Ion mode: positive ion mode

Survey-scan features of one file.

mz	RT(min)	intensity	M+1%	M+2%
139.992	16.46	2.9e1	-	-
143.965	16.46	2.7e1	-	-
637.642	16.46	2.6e1	-	-
603.560	16.46	2.2e1	-	-
584.600	16.46	2.0e1	-	-
732.717	16.46	1.2e1	-	-
136.019	16.46	1.0e1	-	-
632.613	16.47	3.3e1	-	-
567.558	16.48	2.5e1	-	-
627.557	16.48	2.0e1	-	-
645.602	16.48	1.8e1	-	-
576.542	16.49	3.2e1	-	-
217.103	16.49	1.6e1	-	-
554.557	16.50	2.9e1	-	-
638.667	16.50	2.7e1	-	-
406.331	16.50	2.6e1	-	-
149.029	16.50	1.4e1	-	-
699.644	16.50	1.3e1	-	-
142.101	16.50	5.7e0	-	-
659.611	16.51	2.2e1	-	-
641.576	16.51	1.5e1	-	-
657.605	16.52	2.1e1	-	-
518.478	16.52	1.1e1	-	-
609.602	16.52	2.4e1	-	-
579.572	16.52	2.2e1	-	-
391.283	16.52	2.2e1	-	-
663.646	16.52	2.1e1	-	-
534.499	16.52	1.8e1	-	-
687.648	16.52	1.5e1	-	-
668.609	16.52	1.4e1	-	-
552.555	16.53	3.1e1	-	-
605.586	16.53	2.7e1	-	-
548.517	16.53	2.5e1	-	-
536.517	16.53	2.5e1	-	-
658.640	16.53	2.1e1	-	-
522.494	16.53	2.1e1	-	-
140.995	16.53	1.6e1	-	-
157.087	16.53	1.1e1	-	-
471.374	16.53	7.1e0	-	-
591.558	16.54	3.6e1	-	-
550.530	16.54	2.9e1	-	-
645.617	16.54	1.8e1	-	-
580.591	16.55	3.7e1	-	-
568.579	16.55	3.5e1	-	-
608.614	16.55	3.4e1	-	-
103.958	16.55	2.9e1	-	-
215.128	16.55	1.4e1	-	-
557.495	16.55	1.4e1	-	-
594.590	16.56	3.7e1	-	-
563.534	16.56	2.0e1	-	-
656.527	16.56	1.7e1	-	-
520.483	16.56	1.3e1	-	-
531.431	16.56	9.1e0	-	-
284.903	16.56	7.2e0	-	-
596.614	16.57	3.4e1	38	-
560.533	16.57	2.4e1	-	-
565.542	16.57	2.0e1	-	-
510.514	16.57	1.9e1	-	-
551.538	16.57	1.8e1	-	-
129.998	16.57	1.2e1	-	-
733.645	16.57	7.1e0	-	-
620.611	16.57	3.7e1	-	-
583.601	16.57	2.0e1	-	-
526.519	16.57	1.9e1	-	-
534.511	16.57	1.6e1	-	-
170.101	16.57	1.3e1	-	-
628.582	16.58	3.0e1	-	-
576.554	16.58	2.9e1	-	-
603.554	16.58	2.7e1	-	-
552.545	16.59	2.9e1	-	-
652.648	16.59	2.5e1	-	-
628.572	16.59	2.2e1	-	-
535.493	16.59	1.8e1	-	-
587.524	16.59	1.4e1	-	-
748.740	16.59	8.1e0	-	-
609.601	16.60	3.1e1	-	-
636.647	16.60	3.1e1	-	-
542.574	16.60	1.2e1	-	-
624.634	16.61	2.3e1	-	-
616.568	16.61	2.3e1	-	-
651.655	16.61	1.9e1	-	-
508.479	16.61	1.7e1	-	-
251.186	16.61	6.1e0	-	-
634.630	16.62	3.4e1	-	-
605.559	16.62	2.7e1	-	-
610.622	16.62	2.5e1	-	-
674.643	16.62	2.2e1	-	-
182.192	16.62	2.3e1	-	-
677.649	16.62	2.0e1	-	-
574.539	16.62	1.7e1	-	-
105.957	16.62	1.3e1	-	-
112.520	16.62	5.1e0	-	-
647.620	16.63	2.5e1	-	-
554.555	16.63	2.4e1	-	-
618.589	16.64	2.9e1	-	-
562.532	16.64	2.4e1	-	-
550.534	16.64	2.3e1	-	-
507.464	16.65	1.4e1	-	-
589.537	16.65	1.2e1	-	-
704.678	16.66	2.1e1	-	-
783.580	16.67	3.6e1	-	-
582.594	16.67	3.5e1	-	-
679.696	16.67	1.3e1	-	-
124.091	16.67	1.1e1	-	-
273.172	16.68	3.3e1	-	-
675.639	16.68	2.0e1	-	-
661.630	16.68	1.7e1	-	-
184.990	16.68	1.4e1	-	-
555.447	16.68	7.1e0	-	-
637.648	16.68	2.3e1	-	-
623.623	16.68	2.3e1	-	-
525.511	16.68	1.3e1	-	-
140.997	16.68	1.0e1	-	-
660.651	16.69	2.6e1	-	-
686.632	16.69	2.3e1	-	-
536.522	16.69	1.8e1	-	-
553.543	16.69	1.4e1	-	-
570.482	16.69	1.4e1	-	-
102.074	16.69	1.2e1	-	-
650.645	16.70	3.0e1	-	-
554.563	16.70	2.5e1	-	-
643.590	16.70	2.0e1	-	-
671.602	16.70	1.4e1	-	-
538.534	16.71	3.1e1	-	-
603.548	16.71	2.1e1	-	-
217.107	16.71	1.9e1	-	-
634.614	16.72	3.2e1	-	-
566.568	16.72	3.1e1	-	-
602.561	16.72	3.0e1	-	-
589.550	16.72	2.3e1	-	-
704.700	16.72	1.7e1	-	-
157.084	16.72	1.1e1	-	-
102.093	16.72	1.1e1	-	-
112.112	16.72	7.6e0	-	-
582.603	16.73	3.4e1	-	-
542.564	16.73	1.4e1	-	-
545.474	16.73	1.2e1	-	-
619.603	16.73	2.9e1	-	-
701.645	16.73	1.2e1	-	-
564.544	16.74	3.6e1	-	-
568.570	16.74	2.7e1	-	-
581.578	16.74	2.6e1	-	-
443.340	16.74	2.0e1	-	-
719.659	16.74	1.2e1	-	-
605.581	16.75	2.9e1	-	-
576.543	16.75	2.9e1	-	-
607.601	16.75	2.4e1	-	-
533.470	16.75	1.6e1	-	-
543.453	16.76	1.1e1	-	-
610.199	16.76	1.0e1	-	-
555.560	16.76	9.1e0	-	-
579.566	16.77	2.1e1	-	-
629.570	16.77	1.7e1	-	-
699.634	16.77	1.2e1	-	-
813.693	16.77	1.2e1	-	-
552.547	16.78	2.8e1	-	-
593.578	16.78	2.3e1	-	-
643.577	16.78	1.8e1	-	-
557.468	16.78	1.3e1	-	-
149.939	16.78	7.1e0	-	-
622.623	16.79	3.3e1	-	-
587.512	16.79	2.3e1	-	-
560.519	16.79	1.6e1	-	-
559.492	16.79	1.4e1	-	-
663.457	16.79	1.0e1	-	-
590.563	16.79	3.4e1	-	-
652.668	16.79	2.6e1	-	-
539.176	16.79	1.2e1	-	-
543.128	16.79	8.1e0	-	-
592.586	16.80	3.2e1	-	-
660.636	16.80	3.0e1	-	-
511.497	16.80	1.4e1	-	-
494.476	16.80	1.0e1	-	-
519.469	16.80	9.1e0	-	-
339.346	16.80	9.1e0	-	-
187.104	16.80	6.1e0	-	-
606.600	16.81	3.6e1	-	-
554.571	16.81	2.8e1	-	-
623.620	16.81	2.8e1	-	-
217.106	16.81	2.1e1	-	-
563.534	16.81	2.0e1	-	-
764.769	16.81	8.1e0	-	-
646.622	16.82	3.1e1	-	-
671.621	16.82	1.5e1	-	-
732.652	16.82	1.2e1	-	-
243.885	16.82	9.1e0	-	-
688.663	16.83	2.4e1	-	-
574.538	16.83	2.1e1	-	-
170.100	16.83	1.1e1	-	-
662.657	16.84	3.2e1	-	-
635.623	16.84	2.6e1	-	-
562.533	16.84	2.6e1	-	-
700.658	16.84	1.7e1	-	-
129.995	16.84	1.6e1	-	-
593.461	16.84	1.5e1	-	-
136.024	16.84	1.3e1	-	-
613.538	16.84	1.1e1	-	-
183.197	16.84	6.1e0	-	-
632.605	16.84	2.8e1	-	-
509.492	16.84	1.1e1	-	-
